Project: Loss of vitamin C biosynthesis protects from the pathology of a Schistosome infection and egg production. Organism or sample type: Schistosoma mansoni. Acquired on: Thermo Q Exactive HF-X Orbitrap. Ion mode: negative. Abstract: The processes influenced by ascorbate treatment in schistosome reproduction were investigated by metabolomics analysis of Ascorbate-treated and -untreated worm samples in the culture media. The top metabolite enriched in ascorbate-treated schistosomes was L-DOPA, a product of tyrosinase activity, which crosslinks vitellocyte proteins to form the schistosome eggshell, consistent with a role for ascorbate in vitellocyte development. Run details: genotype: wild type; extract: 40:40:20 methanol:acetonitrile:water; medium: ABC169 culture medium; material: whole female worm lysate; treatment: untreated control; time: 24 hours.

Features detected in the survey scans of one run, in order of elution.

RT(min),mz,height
6.45,237.085,1.6e6
6.45,366.109,1.4e6
6.45,79.958,9.3e5
6.45,238.088,8.1e5
6.45,283.030,8.0e5
6.45,458.181,7.1e5
6.45,425.141,6.7e5
6.45,319.094,5.7e5
6.45,308.099,4.5e5
6.45,79.957,4.2e5
6.45,173.831,4.0e5
6.45,237.079,3.7e5
6.45,167.837,3.7e5
6.45,757.253,3.6e5
6.45,122.025,2.8e5
6.45,335.068,2.4e5
6.45,136.863,2.2e5
6.45,129.032,1.8e5
6.45,265.094,1.4e5
6.45,145.087,1.2e5
6.47,128.062,4.5e5
6.47,215.091,3.9e5
6.47,259.074,3.4e5
6.47,319.007,2.9e5
6.47,237.115,2.2e5
6.47,137.967,1.8e5
6.47,173.093,1.3e5
6.47,326.111,1.3e5
6.47,104.035,1.2e5
6.49,237.160,1.4e6
6.49,329.147,2.1e5
6.49,253.217,1.7e5
6.49,239.060,1.4e5
6.49,144.066,1.2e5
6.49,113.061,1.2e5
6.49,194.046,1.1e5
6.51,171.834,6.0e5
6.51,296.053,4.9e5
6.51,313.021,4.3e5
6.51,225.402,3.3e5
6.51,255.230,3.2e5
6.51,555.130,2.9e5
6.51,315.120,1.8e5
6.53,169.834,2.8e5
6.53,122.024,1.8e5
6.55,217.089,1.3e5
6.57,176.826,1.8e6
6.57,217.024,1.5e5
6.57,178.978,1.1e5
6.57,218.103,1.1e5
6.57,399.188,1.1e5
6.58,158.989,3.6e5
6.58,172.873,2.3e5
6.58,141.048,2.2e5
6.58,119.059,1.8e5
6.58,180.070,1.8e5
6.60,202.026,4.1e5
6.60,197.808,3.2e5
6.60,199.805,1.7e5
6.62,174.827,2.2e6
6.62,240.970,6.1e5
6.62,161.045,4.1e5
6.62,242.967,3.8e5
6.62,174.992,3.8e5
6.62,214.974,3.7e5
6.62,192.959,3.6e5
6.62,176.981,3.0e5
6.62,244.965,2.5e5
6.62,370.162,2.4e5
6.62,178.823,2.4e5
6.62,168.795,2.2e5
6.62,172.788,2.2e5
6.62,170.829,2.0e5
6.62,219.099,1.7e5
6.64,114.033,6.1e5
6.64,71.014,4.7e5
6.64,215.093,2.7e5
6.64,170.876,1.8e5
6.64,215.040,1.7e5
6.64,131.071,1.6e5
6.64,223.020,1.6e5
6.64,145.087,1.5e5
6.64,100.004,1.3e5
6.64,119.060,1.2e5
6.64,126.020,1.1e5
6.66,157.037,2.8e6
6.66,297.243,3.2e5
6.66,278.044,1.9e5
6.66,136.048,1.4e5
6.66,319.926,1.3e5
6.66,165.067,1.1e5
6.66,194.956,1.1e5
6.68,146.046,7.3e5
6.68,315.930,5.7e5
6.68,313.934,4.8e5
6.68,216.043,1.8e5
6.68,404.114,1.5e5
6.68,337.044,1.4e5
6.68,195.010,1.4e5
6.68,144.030,1.3e5
6.68,338.056,1.3e5
6.68,102.064,1.2e5
6.68,97.004,1.2e5
6.68,289.967,1.0e5
6.70,238.025,8.5e5
6.70,262.070,5.0e5
6.70,317.928,3.5e5
6.70,253.999,3.3e5
6.70,240.022,3.0e5
6.70,193.013,2.8e5
6.70,119.050,1.9e5
6.70,119.011,1.8e5
6.70,211.134,1.2e5
6.70,218.022,1.1e5
6.72,171.103,8.4e5
6.72,163.040,3.9e5
6.72,281.249,2.8e5
6.72,269.249,2.4e5
6.72,199.134,2.3e5
6.72,255.157,2.2e5
6.72,137.035,2.0e5
6.72,202.049,1.8e5
6.72,213.150,1.7e5
6.72,95.025,1.5e5
6.72,158.040,1.4e5
6.72,199.098,1.3e5
6.72,283.176,1.2e5
6.72,311.958,1.1e5
6.74,180.069,7.9e5
6.74,255.237,5.1e5
6.74,377.090,4.1e5
6.74,189.090,3.3e5
6.74,185.118,2.9e5
6.74,180.071,2.3e5
6.74,189.056,1.6e5
6.74,276.054,1.4e5
6.74,255.996,1.3e5
6.74,181.064,1.0e5
6.76,225.099,2.2e5
6.76,180.111,2.2e5
6.76,171.077,2.0e5
6.76,201.113,1.3e5
6.76,162.056,1.1e5
6.77,129.019,2.8e6
6.77,215.067,2.6e6
6.77,99.009,2.2e6
6.77,174.017,2.1e6
6.77,123.902,1.1e6
6.77,197.808,4.4e5
6.77,185.057,3.4e5
6.77,293.014,3.1e5
6.77,199.805,3.1e5
6.77,379.105,2.9e5
6.77,190.047,2.8e5
6.77,242.115,2.4e5
6.77,387.074,2.0e5
6.77,141.067,1.7e5
6.77,180.062,1.6e5
6.77,236.992,1.6e5
6.77,113.996,1.6e5
6.77,141.013,1.4e5
6.77,153.067,1.3e5
6.77,174.964,1.1e5
6.79,219.045,3.0e6
6.79,89.040,3.6e5
6.79,122.025,2.3e5
6.79,271.228,1.9e5
6.79,138.987,1.2e5
6.79,155.037,1.1e5
6.79,172.106,1.1e5
6.79,315.254,1.0e5
6.81,255.309,2.1e5
6.81,119.947,1.5e5
6.81,126.031,1.2e5
6.81,327.181,1.1e5
6.83,258.921,3.0e5
6.85,208.935,1.7e6
6.85,210.932,7.0e5
6.85,145.062,6.0e5
6.85,136.863,2.8e5
6.85,209.934,1.7e5
6.85,168.877,1.4e5
6.85,232.925,1.3e5
6.85,127.040,1.2e5
6.85,191.067,1.1e5
6.87,245.043,1.9e6
6.87,92.928,1.6e6
6.87,132.868,1.2e6
6.87,173.831,7.8e5
6.87,169.834,5.0e5
6.87,132.954,3.6e5
6.87,246.109,3.4e5
6.87,134.866,3.4e5
6.87,140.986,1.8e5
6.87,170.792,1.8e5
6.87,218.986,1.3e5
6.87,194.906,1.3e5
6.87,168.796,1.2e5
6.89,130.957,8.4e5
6.89,247.040,6.6e5
